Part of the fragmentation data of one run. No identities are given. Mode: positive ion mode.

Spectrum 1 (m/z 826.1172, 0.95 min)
188.0704 28
189.0733 5
205.0964 18
206.0999 3
622.0292 100
623.0299 12

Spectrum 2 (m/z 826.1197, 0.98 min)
188.0705 31
189.0765 3
203.0539 2
205.0965 21
206.0978 3
622.0281 100
623.0327 19
624.0347 4

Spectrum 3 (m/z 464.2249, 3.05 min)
257.1031 25
362.1347 5
373.1438 5
391.1053 6
391.1620 100
392.1661 18

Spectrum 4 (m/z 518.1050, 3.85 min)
271.0579 23
331.0404 16
333.0370 100
334.0371 27
345.0284 34
351.0485 18
356.0545 15
359.0341 24
363.0400 78
364.0414 14

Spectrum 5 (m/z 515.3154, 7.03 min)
104.1072 40
146.9818 17
184.0724 10
313.2750 24
314.2779 5
459.2484 100
460.2515 18
478.2712 4
478.3311 8
485.7810 6

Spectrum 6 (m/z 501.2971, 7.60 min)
120.9640 5
195.0036 13
341.3044 41
342.3115 7
381.3044 5
443.2554 13
461.1963 5
461.2635 100
462.2687 18
477.2274 6

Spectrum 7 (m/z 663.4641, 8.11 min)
291.2320 7
622.0268 21
663.4663 100

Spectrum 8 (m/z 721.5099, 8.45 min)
184.0737 100
185.0749 5
478.3341 3
579.5377 3
580.5421 7
718.5744 10
719.5728 4
721.5114 15

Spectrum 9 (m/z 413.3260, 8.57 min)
124.9983 2
184.0743 8
319.1849 2
337.2081 14
338.2072 3
340.2220 2
355.2217 3
357.2375 2
359.2474 2
413.3241 100

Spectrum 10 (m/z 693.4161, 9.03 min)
184.0762 12
675.4017 11
676.4156 7
693.4205 100

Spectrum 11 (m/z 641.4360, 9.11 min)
184.0739 5
641.4365 100

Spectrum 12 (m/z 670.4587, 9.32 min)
117.0907 4
184.0754 5
667.4023 7
670.4573 100

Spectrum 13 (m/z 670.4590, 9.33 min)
667.4120 7
668.4044 4
670.4544 100

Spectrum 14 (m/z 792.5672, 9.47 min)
184.0735 37
185.0774 4
265.2517 5
267.2692 3
339.2913 4
341.3062 5
352.2858 6
605.5524 100
606.5556 45
607.5591 9

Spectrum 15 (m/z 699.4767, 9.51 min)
184.0737 26
339.2876 4
699.4789 100

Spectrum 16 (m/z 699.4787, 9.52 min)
184.0726 21
264.2657 3
339.2934 3
505.3356 3
699.4787 100

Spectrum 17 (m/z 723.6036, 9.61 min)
184.0731 81
185.0762 24
186.0775 12
361.2727 3
551.5048 5
552.5070 2
579.5382 4
719.5677 2
720.5869 11
723.6047 100

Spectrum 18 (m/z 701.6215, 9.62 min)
184.0730 100
384.3275 84
385.3310 31
401.3531 46
402.3552 15
665.6024 24
698.4702 31
698.9671 16
699.4792 41
699.9766 19

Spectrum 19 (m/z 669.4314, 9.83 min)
184.0759 6
646.4245 9
646.9185 5
647.4358 3
667.3536 3
667.4037 14
669.4302 100

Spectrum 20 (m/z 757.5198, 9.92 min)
184.0733 100
185.0764 5
615.5671 2
757.5204 21

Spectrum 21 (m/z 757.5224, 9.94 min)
184.0737 100
185.0754 4
615.5743 3
757.5193 25

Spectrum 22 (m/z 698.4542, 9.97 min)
184.0732 52
262.2496 3
311.3007 2
401.3489 2
417.2457 2
675.4496 4
675.9486 4
698.4516 100

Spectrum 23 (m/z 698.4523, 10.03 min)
184.0730 100
185.0827 2
262.2516 5
339.2882 3
597.4806 2
675.9556 2
676.4517 3
698.4523 46

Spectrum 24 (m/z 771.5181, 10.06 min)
146.9822 6
184.0736 100
185.0755 5
195.0031 15
587.5056 2
631.5688 13
632.5701 6
711.4939 2
771.5173 3

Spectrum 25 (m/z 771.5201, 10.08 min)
146.9819 3
184.0738 100
185.0765 4
195.0034 14
587.5014 2
631.5667 13
632.5706 5
711.4974 3
771.5170 5

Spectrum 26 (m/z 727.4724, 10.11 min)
87.0444 2
184.0733 22
337.2708 3
339.2891 2
589.5599 8
590.5502 3
704.4727 4
704.9789 4
705.4775 2
727.4724 100

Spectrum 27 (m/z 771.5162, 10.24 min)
146.9813 7
184.0731 100
185.0769 4
195.0024 19
565.5182 3
577.5210 3
631.5672 13
632.5715 6
711.5018 4
771.5171 18

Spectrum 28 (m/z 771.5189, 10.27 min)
146.9817 7
184.0734 100
185.0757 4
195.0030 16
565.5251 3
587.5047 4
631.5667 12
632.5729 5
711.4943 5
771.5181 14

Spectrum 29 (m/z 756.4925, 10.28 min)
125.0004 3
146.9821 3
184.0733 100
185.0776 4
615.5803 2
697.4768 2
756.4924 75

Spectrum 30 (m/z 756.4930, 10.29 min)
184.0733 100
185.0760 4
615.5750 2
697.4828 2
733.4937 2
756.4945 78

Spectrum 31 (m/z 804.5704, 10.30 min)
117.0907 9
184.0733 100
387.2916 9
389.2528 13
447.2955 10
505.3357 9
563.3782 11
621.4229 9
737.4919 8
749.5121 8

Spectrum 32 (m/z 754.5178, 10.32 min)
124.9994 5
146.9833 7
184.0730 100
185.0770 18
186.0780 13
361.2808 5
615.5688 8
733.4960 10
733.9913 6
751.6106 5

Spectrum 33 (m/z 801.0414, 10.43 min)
184.0730 100
195.0034 12
341.3110 5
387.2889 5
627.5336 9
628.5441 5
657.5833 11
797.5910 5
799.4902 15
801.0378 49

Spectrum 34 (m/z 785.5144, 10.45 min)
184.0733 100
185.0764 5
339.2892 2
603.5389 2
605.5527 31
606.5548 2
641.5889 8
642.5906 5
785.5156 47

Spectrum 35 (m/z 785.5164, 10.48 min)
184.0733 100
185.0779 7
603.5353 4
605.5511 28
606.5562 3
641.5885 10
642.5894 6
785.5134 38

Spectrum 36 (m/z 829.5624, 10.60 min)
115.0750 4
175.1311 3
184.0733 16
447.3000 4
505.3390 5
621.4219 4
679.4607 4
770.5669 4
795.5508 4
829.5602 100

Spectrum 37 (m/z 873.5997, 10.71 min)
175.1338 2
305.9820 12
505.3322 2
563.3735 2
575.5040 7
576.5012 2
599.5001 2
870.4927 4
871.4985 3
873.6039 100

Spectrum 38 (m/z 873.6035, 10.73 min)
215.1461 2
305.9823 9
389.2505 2
447.2995 2
575.5012 4
599.5053 2
621.4200 2
870.4932 2
871.4960 4
873.6035 100

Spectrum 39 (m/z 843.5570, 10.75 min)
87.0448 3
99.0799 2
184.0732 3
417.2485 2
475.2848 3
533.3279 2
591.3691 3
649.4117 2
820.5443 2
843.5566 100

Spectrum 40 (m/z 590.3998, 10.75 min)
380.2441 4
587.5453 8
588.5561 10
590.4008 100

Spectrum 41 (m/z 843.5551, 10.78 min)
99.0805 2
184.0711 2
417.2481 2
475.2901 2
591.3762 2
649.4168 2
707.4565 2
820.5536 1
821.0559 2
843.5555 100

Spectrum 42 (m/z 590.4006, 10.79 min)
587.5513 14
588.5493 9
590.4009 100

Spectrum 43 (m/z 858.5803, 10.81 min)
184.0714 8
233.1675 5
389.2528 6
447.2920 7
505.3303 6
563.3714 9
737.5046 5
796.5747 5
801.5658 5
858.5815 100

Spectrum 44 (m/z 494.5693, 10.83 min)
242.2884 6
336.8022 7
492.2982 5
494.5692 100

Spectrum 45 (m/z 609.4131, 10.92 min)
282.3167 6
447.2936 4
607.5108 5
609.4094 100

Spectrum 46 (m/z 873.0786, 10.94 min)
305.9791 2
475.2867 2
533.3340 3
534.3329 1
591.3732 2
649.4055 2
707.4546 2
765.4993 1
849.5586 1
873.0792 100

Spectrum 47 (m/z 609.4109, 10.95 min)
282.2720 2
282.3131 2
467.3049 2
607.3998 2
609.4128 100

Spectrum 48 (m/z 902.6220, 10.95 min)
157.1020 2
389.2480 2
447.2898 2
563.3842 2
601.5227 2
602.5294 2
621.4136 2
737.5037 2
872.5724 2
902.6226 100

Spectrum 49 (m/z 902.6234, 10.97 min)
175.1312 2
186.1228 2
215.1424 2
305.9808 2
505.3377 2
601.5129 1
602.5221 1
621.4194 1
853.5949 2
902.6235 100

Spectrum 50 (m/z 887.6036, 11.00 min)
117.0918 6
157.1204 5
175.1335 5
186.1245 10
233.1717 5
447.3046 4
505.3288 5
563.3824 7
679.4516 6
887.6008 100

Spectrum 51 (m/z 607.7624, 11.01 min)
282.3140 100
447.2870 64
605.4351 61

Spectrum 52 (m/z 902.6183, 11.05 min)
175.1335 2
206.1403 2
417.2509 2
447.2888 2
533.3417 2
591.3669 2
823.5402 2
899.1127 2
902.6147 100

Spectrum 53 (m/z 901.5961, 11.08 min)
87.0448 2
157.1212 2
417.2457 2
418.2553 2
533.3263 2
649.4221 2
707.4557 2
878.5784 2
899.1246 2
901.5992 100

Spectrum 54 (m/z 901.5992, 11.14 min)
157.1224 1
200.1216 2
417.2448 2
475.2894 3
533.3269 2
591.3698 2
707.4597 2
765.4992 2
899.1218 1
901.5979 100

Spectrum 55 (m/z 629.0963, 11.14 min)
505.3457 3
629.0947 100

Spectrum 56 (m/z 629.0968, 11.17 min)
438.2944 2
585.5328 2
621.4216 2
629.0961 100

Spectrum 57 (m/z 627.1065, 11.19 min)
447.2943 8
467.3149 7
542.0129 17
623.0311 11
623.3792 8
624.0348 100
624.3747 25
625.0367 19
625.3051 9
625.3883 9

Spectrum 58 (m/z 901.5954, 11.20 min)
707.4577 3
901.5965 100

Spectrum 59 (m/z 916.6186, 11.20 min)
117.0906 10
157.1247 4
215.1458 5
447.3011 5
621.4142 5
679.4647 5
916.6225 100

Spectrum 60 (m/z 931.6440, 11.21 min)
186.1232 2
206.1419 1
305.9878 1
563.3783 2
621.4159 2
679.4913 1
737.5029 2
931.6441 100

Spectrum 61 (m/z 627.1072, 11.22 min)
117.0925 13
389.2518 11
542.0079 11
563.3807 11
623.0287 13
624.0361 100
624.3758 27
625.0338 11
625.3173 10
625.4009 15

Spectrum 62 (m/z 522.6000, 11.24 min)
184.0708 2
270.3181 4
381.3331 3
519.2564 3
520.2561 2
520.5814 4
522.5982 100

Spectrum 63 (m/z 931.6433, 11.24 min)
117.0909 1
157.1047 2
229.1392 2
233.1737 2
447.2980 2
533.3315 2
621.4212 2
707.4546 2
928.6519 2
931.6386 100

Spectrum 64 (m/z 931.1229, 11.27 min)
341.1902 2
475.2971 2
649.4169 2
707.4485 2
765.4929 2
823.5434 2
928.1357 2
928.6578 2
929.1503 2
931.1216 100

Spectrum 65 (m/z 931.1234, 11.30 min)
157.1245 2
200.1190 2
417.2480 2
475.2856 3
533.3341 2
591.3723 2
649.4097 1
765.4980 2
928.6413 2
931.1213 100

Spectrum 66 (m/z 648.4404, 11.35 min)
447.2914 5
648.4408 100

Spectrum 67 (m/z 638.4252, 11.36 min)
380.2454 7
438.2925 8
467.3074 7
622.7563 5
638.4280 100

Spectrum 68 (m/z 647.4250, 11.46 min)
389.2489 5
409.2614 6
417.2483 4
438.7889 5
621.4162 3
632.0977 3
632.4232 4
632.7690 6
643.1645 3
647.4236 100

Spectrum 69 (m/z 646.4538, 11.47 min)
379.2387 61
380.2456 81
409.2731 53
438.2860 71
438.7900 84
447.2948 73
475.2841 54
563.3850 50
632.4337 100
632.7482 87

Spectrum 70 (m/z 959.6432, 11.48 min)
175.1379 2
200.1228 2
475.2973 2
533.3256 2
765.5112 3
957.6653 2
959.6417 100

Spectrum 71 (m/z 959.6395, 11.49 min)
87.0426 2
99.0829 2
475.2854 2
533.3330 3
823.5428 2
881.5867 1
937.1336 1
957.1879 1
957.6734 2
959.6419 100

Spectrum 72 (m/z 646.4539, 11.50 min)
215.1407 32
342.2289 30
380.2468 43
389.2605 31
409.2653 57
467.8111 29
632.0862 100
632.4269 47
633.0912 39
643.5126 43

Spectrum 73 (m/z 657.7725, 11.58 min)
409.2723 5
642.1041 6
642.4385 5
657.7745 100

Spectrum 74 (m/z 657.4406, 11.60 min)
642.1195 8
657.4374 100

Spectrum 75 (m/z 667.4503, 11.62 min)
467.3075 3
651.4412 2
651.7751 4
667.4507 100

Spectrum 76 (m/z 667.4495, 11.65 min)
438.2886 2
467.3158 2
651.4326 4
651.7684 3
652.1057 3
667.4485 100

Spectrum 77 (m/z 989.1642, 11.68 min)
533.3287 3
989.1625 100

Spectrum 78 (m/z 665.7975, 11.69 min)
175.1332 32
389.2522 28
438.2963 44
467.3110 34
563.3770 40
651.4388 100
651.7684 75
652.1078 66
663.4924 34

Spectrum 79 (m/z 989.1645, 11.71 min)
533.3318 3
591.3824 3
649.4137 2
707.4628 2
765.5056 2
823.5396 3
986.1876 2
986.6882 3
987.1997 3
989.1645 100

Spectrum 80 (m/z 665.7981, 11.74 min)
371.2392 51
409.2642 44
417.2505 40
438.2916 65
447.3011 50
467.8139 39
496.3415 37
651.4318 100
651.7715 60
652.1157 70

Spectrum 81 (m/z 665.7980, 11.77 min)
380.2424 100
409.2700 61
439.2163 75
495.2693 67
496.2740 56
551.3318 80
563.3762 60
621.4325 59
651.7723 98
652.1005 92

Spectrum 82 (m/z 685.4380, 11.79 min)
667.7803 1
685.4371 100

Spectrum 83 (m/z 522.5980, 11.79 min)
520.5804 4
522.5992 100

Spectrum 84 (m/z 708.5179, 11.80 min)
495.2678 49
496.2743 12
551.3309 85
552.3336 24
607.3932 100
608.3943 35
663.4562 92
664.4592 46
665.4587 14
708.5112 14

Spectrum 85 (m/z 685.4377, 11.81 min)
685.4378 100

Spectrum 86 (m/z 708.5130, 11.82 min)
495.2668 71
496.2728 25
551.3306 100
552.3315 33
607.3932 97
608.3956 47
609.4004 14
663.4534 91
664.4570 47
708.5134 14

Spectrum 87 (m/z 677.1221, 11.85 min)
495.2616 5
551.3325 7
607.3916 3
661.4510 7
661.7850 5
677.1210 100

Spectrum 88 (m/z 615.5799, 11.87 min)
613.4877 2
615.5801 100

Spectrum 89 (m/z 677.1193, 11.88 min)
438.2996 3
661.7885 6
677.1216 100

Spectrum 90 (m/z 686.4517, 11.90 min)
394.2391 2
409.2700 2
670.7930 5
671.1140 4
671.4499 2
683.4014 2
683.4501 2
686.4523 100

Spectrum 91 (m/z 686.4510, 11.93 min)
438.2903 2
481.3031 1
670.7749 3
671.1191 5
671.4515 4
683.4371 1
686.4533 100

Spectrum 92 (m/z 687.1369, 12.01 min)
409.2662 1
438.2820 2
467.3139 1
467.8136 1
615.4987 2
616.5007 1
670.7796 2
671.1198 1
685.4369 12
687.1358 100

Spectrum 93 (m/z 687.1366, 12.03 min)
175.1331 1
186.1232 1
409.2629 2
496.3319 1
563.3760 1
615.5031 1
616.5085 1
671.1185 2
685.4387 13
687.1360 100

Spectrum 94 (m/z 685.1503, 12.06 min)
186.1240 84
380.2462 98
409.2688 67
467.3049 70
467.8109 93
670.7720 85
683.3920 100

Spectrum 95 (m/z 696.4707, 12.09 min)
681.4774 4
696.4685 100

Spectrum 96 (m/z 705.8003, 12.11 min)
423.2565 4
641.5272 3
686.8036 9
687.1453 6
687.4666 5
690.1223 4
690.4664 7
690.7911 4
691.1347 4
705.8014 100

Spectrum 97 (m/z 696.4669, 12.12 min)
681.1248 5
681.4698 6
696.4716 100

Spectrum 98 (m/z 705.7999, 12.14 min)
394.2511 3
641.5146 6
687.1217 3
687.4634 3
690.1246 5
690.4701 3
690.7960 5
705.8028 100

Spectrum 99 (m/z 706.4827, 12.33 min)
380.2457 2
409.2677 1
706.4846 100

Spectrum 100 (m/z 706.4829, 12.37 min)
380.2436 1
438.2887 3
447.3009 1
467.3085 3
706.4833 100

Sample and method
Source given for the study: food metagenome
Mass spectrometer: maXis
Sample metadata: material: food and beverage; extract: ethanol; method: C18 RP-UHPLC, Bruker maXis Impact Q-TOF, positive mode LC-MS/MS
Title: Global Foodomics dataset 3500
Accession: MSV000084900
